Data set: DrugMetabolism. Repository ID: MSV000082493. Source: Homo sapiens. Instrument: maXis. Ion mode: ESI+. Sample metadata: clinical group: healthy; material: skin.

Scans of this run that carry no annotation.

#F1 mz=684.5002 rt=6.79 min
mz:87.0387 ab:200
mz:89.0547 ab:140
mz:99.0762 ab:145
mz:108.0826 ab:536
mz:115.0722 ab:181
mz:117.0875 ab:999
mz:118.0918 ab:82
mz:133.0838 ab:185
mz:137.1045 ab:383
mz:157.1200 ab:196
mz:166.1252 ab:134
mz:175.1310 ab:551
mz:177.1125 ab:100
mz:195.1460 ab:138
mz:204.1536 ab:171
mz:233.1753 ab:409
mz:281.2438 ab:373
mz:282.2510 ab:131
mz:283.2552 ab:82
mz:291.2139 ab:229
mz:425.3110 ab:95
mz:541.3990 ab:98
mz:599.4342 ab:84
mz:680.9828 ab:262
mz:681.4811 ab:109
mz:681.5615 ab:645
mz:682.4669 ab:97
mz:682.5668 ab:366

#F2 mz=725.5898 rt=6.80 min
mz:89.0546 ab:9
mz:111.1179 ab:7
mz:131.0688 ab:8
mz:138.1471 ab:8
mz:241.2205 ab:12
mz:253.2147 ab:14
mz:269.2486 ab:21
mz:281.2472 ab:19
mz:283.2661 ab:15
mz:291.2178 ab:9
mz:307.2636 ab:14
mz:309.2818 ab:21
mz:313.2745 ab:13
mz:357.3650 ab:8
mz:368.2029 ab:7
mz:411.3530 ab:13
mz:424.3155 ab:8
mz:551.3199 ab:11
mz:607.3999 ab:21
mz:663.4529 ab:54
mz:664.4522 ab:14
mz:685.4318 ab:8
mz:722.0203 ab:25
mz:722.5386 ab:18
mz:722.6392 ab:14
mz:723.0143 ab:7
mz:723.5761 ab:13
mz:725.5888 ab:999

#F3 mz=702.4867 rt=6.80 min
mz:99.0756 ab:27
mz:115.0725 ab:28
mz:117.0880 ab:68
mz:133.0839 ab:31
mz:137.1055 ab:32
mz:175.1327 ab:38
mz:204.1530 ab:28
mz:233.1750 ab:48
mz:247.8294 ab:26
mz:253.2117 ab:44
mz:281.2498 ab:84
mz:283.2628 ab:631
mz:284.2676 ab:136
mz:302.2097 ab:27
mz:351.2210 ab:30
mz:380.2458 ab:34
mz:409.2719 ab:55
mz:438.2956 ab:31
mz:438.7788 ab:30
mz:447.2971 ab:31
mz:467.8054 ab:31
mz:496.3166 ab:44
mz:496.8398 ab:34
mz:525.3640 ab:34
mz:699.4842 ab:32
mz:700.0095 ab:164
mz:700.5166 ab:152
mz:702.4874 ab:999

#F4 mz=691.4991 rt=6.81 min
mz:81.0259 ab:274
mz:89.0558 ab:272
mz:101.0914 ab:291
mz:115.0718 ab:382
mz:117.0895 ab:701
mz:137.1030 ab:767
mz:157.1153 ab:342
mz:166.1257 ab:743
mz:175.1319 ab:938
mz:186.1208 ab:350
mz:195.1494 ab:460
mz:195.8005 ab:417
mz:206.1378 ab:281
mz:215.1466 ab:727
mz:227.2000 ab:504
mz:233.1749 ab:429
mz:244.1656 ab:260
mz:253.8451 ab:356
mz:279.1970 ab:420
mz:281.2488 ab:999
mz:282.2574 ab:279
mz:291.2148 ab:305
mz:302.2078 ab:260
mz:309.2810 ab:338
mz:389.2570 ab:293
mz:447.2955 ab:342
mz:505.3349 ab:321
mz:563.3777 ab:281

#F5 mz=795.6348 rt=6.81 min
mz:89.0559 ab:14
mz:99.0767 ab:16
mz:117.0896 ab:33
mz:133.0842 ab:15
mz:137.1042 ab:17
mz:204.1499 ab:17
mz:227.2001 ab:43
mz:228.2059 ab:14
mz:233.1774 ab:16
mz:241.2110 ab:18
mz:244.1632 ab:17
mz:255.2315 ab:14
mz:269.2488 ab:70
mz:270.2523 ab:29
mz:283.2686 ab:43
mz:295.2618 ab:20
mz:297.2776 ab:17
mz:309.2787 ab:38
mz:310.2807 ab:27
mz:311.2831 ab:23
mz:791.5021 ab:15
mz:791.6763 ab:35
mz:792.0549 ab:30
mz:792.5200 ab:33
mz:792.6684 ab:18
mz:793.0131 ab:16
mz:793.6021 ab:16
mz:795.6307 ab:999

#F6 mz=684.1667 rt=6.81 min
mz:87.0400 ab:162
mz:99.0782 ab:144
mz:101.0915 ab:134
mz:108.0825 ab:374
mz:115.0709 ab:294
mz:117.0888 ab:999
mz:133.0848 ab:130
mz:135.1138 ab:101
mz:137.1057 ab:170
mz:157.1226 ab:129
mz:166.1252 ab:154
mz:175.1313 ab:982
mz:176.1328 ab:94
mz:177.1126 ab:99
mz:195.1463 ab:85
mz:224.1642 ab:111
mz:231.1626 ab:113
mz:233.1759 ab:397
mz:251.1832 ab:91
mz:281.2450 ab:577
mz:282.2509 ab:192
mz:291.2147 ab:144
mz:425.3099 ab:129
mz:680.4750 ab:384
mz:680.9785 ab:377
mz:681.4758 ab:215
mz:681.5671 ab:596
mz:682.5645 ab:278

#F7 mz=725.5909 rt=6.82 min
mz:115.0694 ab:8
mz:175.1312 ab:13
mz:177.1106 ab:7
mz:204.1539 ab:8
mz:233.1725 ab:6
mz:241.2219 ab:6
mz:253.2139 ab:12
mz:269.2456 ab:33
mz:270.2488 ab:7
mz:271.1601 ab:6
mz:281.2471 ab:18
mz:282.2623 ab:7
mz:283.2673 ab:24
mz:284.2656 ab:10
mz:298.1691 ab:7
mz:309.2734 ab:14
mz:310.2832 ab:7
mz:411.3697 ab:13
mz:551.3254 ab:17
mz:607.3846 ab:12
mz:608.3993 ab:10
mz:663.4540 ab:30
mz:664.4595 ab:21
mz:685.4334 ab:7
mz:722.5711 ab:8
mz:722.6427 ab:9
mz:723.5641 ab:27
mz:725.5905 ab:999

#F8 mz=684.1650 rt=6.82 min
mz:87.0395 ab:338
mz:89.0543 ab:182
mz:99.0763 ab:283
mz:101.0919 ab:162
mz:108.0828 ab:548
mz:115.0726 ab:332
mz:117.0879 ab:949
mz:133.0820 ab:190
mz:137.1041 ab:424
mz:157.1244 ab:306
mz:166.1202 ab:213
mz:175.1325 ab:999
mz:204.1477 ab:183
mz:233.1766 ab:657
mz:253.2182 ab:276
mz:262.1916 ab:167
mz:281.2489 ab:596
mz:282.2444 ab:220
mz:291.2171 ab:252
mz:349.2617 ab:153
mz:407.3013 ab:198
mz:425.3094 ab:239
mz:680.4774 ab:637
mz:680.9790 ab:642
mz:681.4794 ab:379
mz:681.5587 ab:832
mz:681.9713 ab:149
mz:682.5617 ab:527

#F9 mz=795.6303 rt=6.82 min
mz:89.0540 ab:31
mz:99.0743 ab:17
mz:115.0710 ab:17
mz:123.1129 ab:14
mz:171.1110 ab:18
mz:177.1066 ab:20
mz:227.1942 ab:18
mz:233.1707 ab:32
mz:241.2185 ab:22
mz:267.2245 ab:13
mz:269.2438 ab:63
mz:270.2520 ab:17
mz:271.2592 ab:22
mz:283.2622 ab:50
mz:295.2584 ab:17
mz:302.2179 ab:16
mz:308.2716 ab:17
mz:309.2805 ab:68
mz:310.2766 ab:36
mz:357.3326 ab:16
mz:485.3510 ab:15
mz:621.4114 ab:15
mz:791.6777 ab:22
mz:792.0060 ab:29
mz:792.5787 ab:18
mz:792.6782 ab:19
mz:793.5342 ab:18
mz:795.6288 ab:999

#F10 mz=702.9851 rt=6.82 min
mz:115.0722 ab:43
mz:117.0865 ab:74
mz:133.0814 ab:43
mz:137.1060 ab:61
mz:175.1339 ab:54
mz:177.1118 ab:36
mz:186.1224 ab:64
mz:213.1156 ab:47
mz:247.8322 ab:42
mz:253.2152 ab:99
mz:267.1820 ab:63
mz:281.2503 ab:123
mz:283.2634 ab:999
mz:284.2626 ab:156
mz:328.6706 ab:36
mz:365.1421 ab:41
mz:438.2916 ab:67
mz:438.7880 ab:40
mz:467.3064 ab:75
mz:467.8062 ab:55
mz:496.8279 ab:48
mz:521.4019 ab:37
mz:563.3757 ab:64
mz:679.4594 ab:43
mz:700.0119 ab:140
mz:700.5128 ab:256
mz:701.0153 ab:79
mz:702.9888 ab:986

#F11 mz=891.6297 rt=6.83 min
mz:99.0785 ab:342
mz:101.0918 ab:551
mz:115.0724 ab:523
mz:117.0868 ab:595
mz:157.1183 ab:359
mz:159.1320 ab:349
mz:175.1300 ab:510
mz:186.1239 ab:506
mz:215.1445 ab:999
mz:233.1732 ab:459
mz:244.1642 ab:592
mz:267.2329 ab:329
mz:272.1793 ab:346
mz:273.1899 ab:523
mz:331.2323 ab:496
mz:389.2515 ab:342
mz:418.2918 ab:335
mz:447.2988 ab:421
mz:505.3395 ab:349
mz:563.3724 ab:462
mz:619.4039 ab:434
mz:621.4172 ab:308
mz:679.4626 ab:503
mz:737.4996 ab:332
mz:887.6027 ab:540
mz:887.6533 ab:393
mz:888.6048 ab:366
mz:889.6531 ab:517

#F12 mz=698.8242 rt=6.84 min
mz:89.0553 ab:141
mz:99.0793 ab:124
mz:117.0873 ab:182
mz:149.1337 ab:108
mz:186.1236 ab:186
mz:233.1822 ab:117
mz:244.1656 ab:97
mz:253.2170 ab:317
mz:267.1816 ab:122
mz:269.2504 ab:311
mz:270.2494 ab:140
mz:281.2477 ab:313
mz:282.2463 ab:111
mz:283.2636 ab:999
mz:302.2097 ab:246
mz:325.2248 ab:117
mz:331.2169 ab:101
mz:380.2477 ab:99
mz:409.7725 ab:226
mz:438.2896 ab:120
mz:447.2921 ab:157
mz:467.3138 ab:154
mz:467.8060 ab:177
mz:505.3400 ab:118
mz:525.3540 ab:200
mz:554.8762 ab:104
mz:695.5729 ab:117
mz:696.4720 ab:124

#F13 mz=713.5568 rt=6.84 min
mz:101.0918 ab:47
mz:102.0623 ab:46
mz:117.0882 ab:66
mz:133.0825 ab:73
mz:175.1325 ab:211
mz:177.1160 ab:68
mz:194.0885 ab:51
mz:215.1542 ab:49
mz:233.1742 ab:88
mz:253.2121 ab:69
mz:269.2479 ab:82
mz:273.1891 ab:59
mz:281.2463 ab:47
mz:282.2505 ab:47
mz:358.2599 ab:55
mz:375.9424 ab:55
mz:389.2546 ab:49
mz:447.2940 ab:91
mz:465.3465 ab:52
mz:505.4053 ab:61
mz:680.4662 ab:49
mz:709.5752 ab:59
mz:710.5545 ab:48
mz:710.5847 ab:72
mz:710.8011 ab:48
mz:711.4655 ab:70
mz:711.5713 ab:649
mz:713.5554 ab:999

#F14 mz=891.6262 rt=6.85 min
mz:99.0761 ab:458
mz:101.0919 ab:568
mz:115.0720 ab:375
mz:117.0857 ab:731
mz:157.1206 ab:429
mz:175.1310 ab:743
mz:185.1185 ab:409
mz:186.1231 ab:490
mz:215.1429 ab:767
mz:233.1763 ab:421
mz:243.1582 ab:492
mz:244.1653 ab:753
mz:272.1817 ab:512
mz:273.1866 ab:933
mz:302.2076 ab:502
mz:330.2242 ab:283
mz:331.2290 ab:585
mz:355.0756 ab:397
mz:389.2534 ab:288
mz:447.2952 ab:319
mz:503.3170 ab:280
mz:505.3476 ab:341
mz:563.3828 ab:305
mz:621.4213 ab:453
mz:677.4459 ab:334
mz:887.5959 ab:678
mz:888.0970 ab:999
mz:888.5989 ab:322

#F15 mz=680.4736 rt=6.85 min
mz:87.0378 ab:105
mz:97.0629 ab:55
mz:101.0903 ab:60
mz:108.0844 ab:203
mz:115.0703 ab:105
mz:117.0880 ab:198
mz:135.1134 ab:65
mz:137.1048 ab:130
mz:157.1203 ab:70
mz:166.1254 ab:47
mz:175.1333 ab:159
mz:233.1746 ab:153
mz:253.2159 ab:222
mz:254.2208 ab:89
mz:255.2654 ab:48
mz:281.2495 ab:313
mz:282.2515 ab:51
mz:283.2642 ab:56
mz:291.2172 ab:102
mz:313.3163 ab:52
mz:337.1105 ab:201
mz:349.2625 ab:49
mz:365.1378 ab:394
mz:366.1386 ab:101
mz:677.5485 ab:61
mz:677.9995 ab:123
mz:678.5212 ab:130
mz:680.4708 ab:999

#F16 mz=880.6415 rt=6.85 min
mz:87.0419 ab:166
mz:99.0752 ab:230
mz:108.0820 ab:270
mz:115.0718 ab:208
mz:117.0882 ab:634
mz:133.0869 ab:174
mz:137.1039 ab:236
mz:157.1205 ab:212
mz:159.1390 ab:182
mz:166.1249 ab:250
mz:175.1328 ab:803
mz:195.1508 ab:206
mz:204.1517 ab:200
mz:217.1059 ab:297
mz:233.1760 ab:999
mz:251.1834 ab:145
mz:262.1935 ab:333
mz:273.2127 ab:133
mz:287.1829 ab:133
mz:291.2145 ab:559
mz:309.2796 ab:371
mz:320.2438 ab:143
mz:349.2530 ab:176
mz:367.2655 ab:125
mz:387.2739 ab:135
mz:657.4911 ab:133
mz:878.6132 ab:169
mz:878.7410 ab:115

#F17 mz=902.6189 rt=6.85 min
mz:117.0849 ab:27
mz:133.0816 ab:32
mz:156.0959 ab:27
mz:206.1391 ab:69
mz:239.1489 ab:27
mz:257.2416 ab:26
mz:273.6957 ab:28
mz:283.2646 ab:55
mz:387.2296 ab:34
mz:389.2538 ab:31
mz:465.3449 ab:33
mz:533.3220 ab:35
mz:608.9180 ab:32
mz:621.3936 ab:34
mz:621.4259 ab:38
mz:679.4726 ab:42
mz:735.4812 ab:28
mz:795.5358 ab:35
mz:875.6069 ab:38
mz:898.6516 ab:30
mz:899.1378 ab:50
mz:899.6289 ab:73
mz:899.7076 ab:35
mz:900.1389 ab:69
mz:900.6468 ab:67
mz:900.7011 ab:45
mz:901.0951 ab:39
mz:902.6230 ab:999

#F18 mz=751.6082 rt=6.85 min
mz:81.0281 ab:38
mz:85.0964 ab:35
mz:115.0723 ab:64
mz:117.0884 ab:87
mz:157.1223 ab:44
mz:166.1253 ab:61
mz:175.1329 ab:69
mz:186.1226 ab:46
mz:195.1391 ab:31
mz:204.1544 ab:34
mz:227.2007 ab:153
mz:233.1685 ab:51
mz:255.2351 ab:55
mz:269.2490 ab:174
mz:273.1871 ab:35
mz:281.2538 ab:33
mz:283.2669 ab:192
mz:284.2635 ab:41
mz:284.2743 ab:50
mz:292.2271 ab:40
mz:309.2673 ab:30
mz:320.2185 ab:33
mz:407.2964 ab:28
mz:679.4638 ab:49
mz:748.5029 ab:31
mz:749.5106 ab:34
mz:749.6045 ab:59
mz:751.6059 ab:999

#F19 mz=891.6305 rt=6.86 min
mz:117.0877 ab:729
mz:159.1361 ab:265
mz:175.1324 ab:494
mz:185.1144 ab:391
mz:186.1227 ab:443
mz:215.1455 ab:668
mz:233.1729 ab:454
mz:243.1572 ab:447
mz:244.1667 ab:816
mz:273.1863 ab:777
mz:291.2197 ab:321
mz:302.2073 ab:562
mz:302.7110 ab:262
mz:330.2203 ab:257
mz:331.2276 ab:428
mz:360.2515 ab:320
mz:389.2526 ab:241
mz:447.2935 ab:489
mz:505.3411 ab:313
mz:563.3745 ab:306
mz:619.3992 ab:262
mz:621.4138 ab:369
mz:795.5398 ab:280
mz:853.5850 ab:250
mz:887.5945 ab:567
mz:888.0964 ab:999
mz:888.5990 ab:542
mz:889.1120 ab:243

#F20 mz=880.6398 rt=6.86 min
mz:87.0366 ab:103
mz:99.0745 ab:254
mz:101.0929 ab:161
mz:108.0828 ab:449
mz:115.0729 ab:529
mz:117.0878 ab:711
mz:137.1030 ab:490
mz:157.1204 ab:210
mz:159.1360 ab:137
mz:166.1259 ab:449
mz:173.1163 ab:104
mz:175.1303 ab:719
mz:177.1150 ab:100
mz:195.1471 ab:131
mz:204.1487 ab:124
mz:215.1665 ab:170
mz:224.1677 ab:163
mz:229.1416 ab:97
mz:231.1555 ab:98
mz:233.1730 ab:999
mz:255.2291 ab:100
mz:262.1964 ab:457
mz:267.2320 ab:102
mz:283.2628 ab:182
mz:291.2147 ab:261
mz:309.2791 ab:119
mz:349.2661 ab:170
mz:483.3516 ab:97

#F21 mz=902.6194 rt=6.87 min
mz:87.0402 ab:23
mz:117.0825 ab:38
mz:137.1017 ab:35
mz:175.1309 ab:31
mz:185.1156 ab:29
mz:215.1441 ab:22
mz:233.1802 ab:26
mz:244.1649 ab:33
mz:255.2336 ab:48
mz:265.1670 ab:22
mz:301.2076 ab:21
mz:317.8882 ab:22
mz:389.2653 ab:26
mz:447.2920 ab:31
mz:448.3140 ab:21
mz:503.3173 ab:24
mz:505.3297 ab:28
mz:563.3721 ab:34
mz:621.4319 ab:42
mz:678.4313 ab:21
mz:680.4731 ab:21
mz:737.4981 ab:42
mz:898.7163 ab:36
mz:899.1335 ab:29
mz:899.6456 ab:68
mz:900.1407 ab:128
mz:900.6444 ab:189
mz:902.6221 ab:999

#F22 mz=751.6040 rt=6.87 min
mz:99.0724 ab:28
mz:117.0897 ab:46
mz:133.0805 ab:38
mz:157.1193 ab:47
mz:166.1287 ab:32
mz:175.1314 ab:70
mz:195.8056 ab:27
mz:215.1420 ab:35
mz:227.2006 ab:55
mz:233.1728 ab:28
mz:235.1595 ab:30
mz:241.2158 ab:54
mz:244.1671 ab:27
mz:255.2296 ab:55
mz:260.1854 ab:29
mz:269.2448 ab:140
mz:283.2654 ab:111
mz:309.2828 ab:35
mz:311.2922 ab:31
mz:322.2270 ab:28
mz:505.3382 ab:26
mz:689.5876 ab:39
mz:737.5076 ab:29
mz:738.5421 ab:26
mz:748.0439 ab:42
mz:749.5097 ab:30
mz:749.9659 ab:27
mz:751.6058 ab:999

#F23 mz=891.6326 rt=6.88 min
mz:81.0274 ab:263
mz:99.0755 ab:468
mz:101.0918 ab:284
mz:117.0877 ab:590
mz:157.1204 ab:353
mz:159.1352 ab:254
mz:175.1330 ab:805
mz:185.1156 ab:361
mz:186.1235 ab:703
mz:206.1385 ab:234
mz:214.1361 ab:297
mz:215.1447 ab:715
mz:233.1738 ab:390
mz:244.1640 ab:679
mz:264.1786 ab:301
mz:273.1890 ab:569
mz:301.2004 ab:247
mz:302.2087 ab:744
mz:331.2289 ab:534
mz:360.2516 ab:322
mz:447.3025 ab:231
mz:563.3760 ab:268
mz:621.4128 ab:410
mz:679.4576 ab:337
mz:737.5026 ab:382
mz:887.5991 ab:679
mz:888.0966 ab:999
mz:888.5994 ab:295

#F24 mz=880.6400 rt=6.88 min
mz:87.0393 ab:222
mz:99.0768 ab:196
mz:101.0926 ab:300
mz:108.0819 ab:217
mz:115.0725 ab:382
mz:117.0872 ab:807
mz:133.0828 ab:103
mz:137.1037 ab:143
mz:157.1197 ab:423
mz:159.1345 ab:222
mz:166.1280 ab:162
mz:175.1327 ab:999
mz:195.1455 ab:193
mz:204.1529 ab:478
mz:224.1680 ab:133
mz:229.1409 ab:118
mz:231.1607 ab:114
mz:233.1738 ab:698
mz:262.1963 ab:374
mz:271.1982 ab:152
mz:282.2141 ab:121
mz:291.2159 ab:406
mz:320.2390 ab:212
mz:349.2599 ab:133
mz:407.3036 ab:113
mz:425.3140 ab:140
mz:483.3540 ab:137
mz:657.4758 ab:106

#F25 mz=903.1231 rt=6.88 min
mz:87.0384 ab:15
mz:99.0744 ab:16
mz:117.0899 ab:20
mz:175.1309 ab:37
mz:186.1214 ab:30
mz:215.1435 ab:20
mz:231.1552 ab:14
mz:233.1744 ab:22
mz:255.2311 ab:20
mz:283.2664 ab:16
mz:331.7429 ab:22
mz:389.2452 ab:15
mz:429.2913 ab:21
mz:475.2997 ab:14
mz:505.3394 ab:29
mz:563.3768 ab:39
mz:564.3801 ab:21
mz:679.4557 ab:24
mz:737.4891 ab:23
mz:795.5274 ab:24
mz:853.5765 ab:19
mz:899.1336 ab:22
mz:899.6578 ab:51
mz:900.1516 ab:74
mz:900.6465 ab:96
mz:901.1451 ab:42
mz:901.6174 ab:386
mz:903.1247 ab:999

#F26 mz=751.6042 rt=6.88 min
mz:99.0762 ab:18
mz:108.0822 ab:27
mz:117.0857 ab:54
mz:137.1061 ab:24
mz:157.1208 ab:42
mz:159.1384 ab:26
mz:166.1228 ab:32
mz:175.1388 ab:26
mz:176.1409 ab:20
mz:195.8129 ab:20
mz:224.1712 ab:28
mz:227.1985 ab:64
mz:233.1746 ab:42
mz:241.2195 ab:19
mz:269.2483 ab:108
mz:270.2492 ab:41
mz:273.1851 ab:20
mz:279.1940 ab:25
mz:283.2646 ab:59
mz:284.2619 ab:25
mz:309.2767 ab:21
mz:337.2416 ab:19
mz:447.2903 ab:22
mz:485.3409 ab:20
mz:737.5084 ab:23
mz:749.5676 ab:29
mz:749.6135 ab:21
mz:751.6046 ab:999

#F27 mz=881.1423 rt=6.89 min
mz:87.0393 ab:113
mz:99.0760 ab:184
mz:101.0918 ab:307
mz:108.0832 ab:253
mz:115.0718 ab:212
mz:117.0871 ab:805
mz:137.1038 ab:261
mz:157.1205 ab:343
mz:159.1359 ab:121
mz:166.1261 ab:304
mz:175.1318 ab:999
mz:176.1348 ab:137
mz:195.1471 ab:189
mz:204.1530 ab:331
mz:224.1710 ab:97
mz:233.1743 ab:830
mz:234.1773 ab:103
mz:253.1906 ab:83
mz:262.1962 ab:558
mz:291.2179 ab:483
mz:291.7161 ab:81
mz:320.2389 ab:223
mz:320.7411 ab:93
mz:349.2590 ab:195
mz:407.3024 ab:88
mz:425.3137 ab:98
mz:483.3540 ab:87
mz:657.4808 ab:109

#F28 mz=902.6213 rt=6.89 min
mz:81.0247 ab:11
mz:115.0706 ab:20
mz:117.0879 ab:14
mz:186.1246 ab:11
mz:206.1384 ab:22
mz:215.1450 ab:13
mz:244.1646 ab:20
mz:264.1839 ab:14
mz:331.2104 ab:19
mz:360.2399 ab:13
mz:389.2463 ab:11
mz:390.2516 ab:16
mz:447.2870 ab:28
mz:505.3454 ab:21
mz:506.3403 ab:15
mz:563.3790 ab:24
mz:621.4234 ab:26
mz:679.4556 ab:22
mz:737.5015 ab:35
mz:795.5432 ab:15
mz:853.5826 ab:20
mz:854.5701 ab:11
mz:899.1406 ab:32
mz:899.6425 ab:41
mz:899.7282 ab:12
mz:900.1404 ab:79
mz:900.6472 ab:109
mz:902.6194 ab:999

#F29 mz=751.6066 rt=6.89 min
mz:99.0781 ab:20
mz:117.0875 ab:29
mz:133.0820 ab:19
mz:137.1051 ab:20
mz:157.1222 ab:21
mz:166.1273 ab:36
mz:175.1328 ab:27
mz:177.1166 ab:15
mz:186.1273 ab:39
mz:215.1442 ab:16
mz:227.2008 ab:70
mz:233.1740 ab:19
mz:241.2150 ab:25
mz:243.1552 ab:14
mz:255.2285 ab:26
mz:269.2472 ab:69
mz:270.2510 ab:22
mz:283.2635 ab:85
mz:284.2662 ab:27
mz:291.2120 ab:17
mz:297.2795 ab:16
mz:311.2095 ab:16
mz:317.8932 ab:16
mz:331.2306 ab:16
mz:737.4954 ab:18
mz:748.6384 ab:31
mz:749.5137 ab:33
mz:751.6051 ab:999

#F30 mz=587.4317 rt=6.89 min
mz:79.0608 ab:213
mz:87.0414 ab:119
mz:99.0749 ab:426
mz:108.0816 ab:999
mz:115.0715 ab:338
mz:117.0874 ab:892
mz:133.0975 ab:113
mz:137.1049 ab:554
mz:157.1199 ab:530
mz:166.1281 ab:490
mz:175.1330 ab:795
mz:192.1331 ab:104
mz:195.1473 ab:116
mz:231.1205 ab:113
mz:233.1729 ab:314
mz:255.1714 ab:119
mz:255.2308 ab:195
mz:262.1963 ab:128
mz:291.2149 ab:174
mz:395.3960 ab:131
mz:425.3099 ab:335
mz:447.7440 ab:128
mz:475.9989 ab:165
mz:483.3588 ab:177
mz:484.2997 ab:180
mz:558.0104 ab:250
mz:584.6169 ab:189
mz:585.6694 ab:107
